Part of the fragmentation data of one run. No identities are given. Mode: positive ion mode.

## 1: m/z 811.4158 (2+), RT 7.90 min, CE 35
737.038;100
736.318;80
680.480;41
679.815;37
788.090;31
1164.554;26
666.123;22
722.700;20
1165.492;14
788.939;12
1065.542;12
793.571;10
1221.565;9
801.720;8
1222.560;7
728.535;6
727.746;6
1066.655;6
994.479;5
1166.562;5
738.069;5
666.928;5

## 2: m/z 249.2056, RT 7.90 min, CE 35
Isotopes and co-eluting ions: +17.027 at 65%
173.018;100
115.036;32
231.050;17
174.881;7
205.121;6
101.011;5
187.052;4
203.106;4
133.127;3
232.107;2
220.899;2
191.031;2

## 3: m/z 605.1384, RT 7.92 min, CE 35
397.018;100
471.136;9
393.136;5

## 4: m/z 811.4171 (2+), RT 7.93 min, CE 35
737.072;100
736.309;82
680.507;48
679.818;41
1164.564;26
788.124;21
722.689;20
1165.538;14
1065.463;12
665.882;11
1221.592;11
666.508;9
801.682;7
994.475;7
793.348;7
1222.636;6
794.062;6
1066.511;6
681.436;6
788.933;6
727.881;5
1166.637;4

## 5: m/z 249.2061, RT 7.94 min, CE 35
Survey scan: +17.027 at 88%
173.224;100
114.966;38
116.999;12
230.931;12
175.041;8
101.020;6
204.905;5
202.962;4
220.941;2
187.085;2

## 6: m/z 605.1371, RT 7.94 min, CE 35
397.034;100
471.123;7
393.215;4

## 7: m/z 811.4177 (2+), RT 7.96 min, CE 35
736.605;100
680.070;47
737.479;18
1164.580;16
666.075;13
787.960;12
722.654;11
788.596;10
1165.612;10
681.004;9
1221.559;7
1065.481;7
793.199;6
1222.539;5
794.086;4
994.461;4
1066.519;4
727.667;4
1166.605;3
802.106;3
308.202;3
801.478;2

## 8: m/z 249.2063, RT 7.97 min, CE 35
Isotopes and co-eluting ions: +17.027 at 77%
173.097;100
115.074;29
231.003;15
117.058;11
174.909;7
101.095;6
205.090;4
203.060;4
159.178;2

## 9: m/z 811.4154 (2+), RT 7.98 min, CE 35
736.606;100
680.035;57
737.484;25
788.157;18
1164.611;18
722.680;14
1165.590;13
681.028;10
793.760;9
666.562;9
1065.444;8
665.769;8
1066.531;6
727.826;6
801.677;5
1221.431;5
1222.528;4
1166.604;3
723.510;3
792.972;3
788.885;3
671.884;3

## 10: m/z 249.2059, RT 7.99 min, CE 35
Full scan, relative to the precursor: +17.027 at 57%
173.032;100
115.034;32
230.978;11
117.091;10
175.111;6
101.116;6
205.129;5
202.951;2

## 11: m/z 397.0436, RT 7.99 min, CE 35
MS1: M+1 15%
306.811;100
378.887;84
262.983;72
335.127;63
350.932;52
261.076;51
249.070;49
280.970;37
272.987;10
308.983;9
289.016;8
360.861;8
280.341;5
333.004;4
217.118;4
334.351;4
314.975;3
278.830;3
291.010;3
244.979;2
360.112;2
199.065;2

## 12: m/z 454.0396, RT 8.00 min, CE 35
436.936;100
349.009;17
419.003;11
393.028;7
350.982;4
318.927;3
320.913;2
391.024;2
408.993;2

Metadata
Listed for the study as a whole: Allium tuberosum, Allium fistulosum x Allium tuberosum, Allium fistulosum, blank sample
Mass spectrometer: LTQ-FT (Thermo Fisher Scientific)
This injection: tissue: leaf; cultivar: Nissatonegi; organism: Allium fistulosum
Project: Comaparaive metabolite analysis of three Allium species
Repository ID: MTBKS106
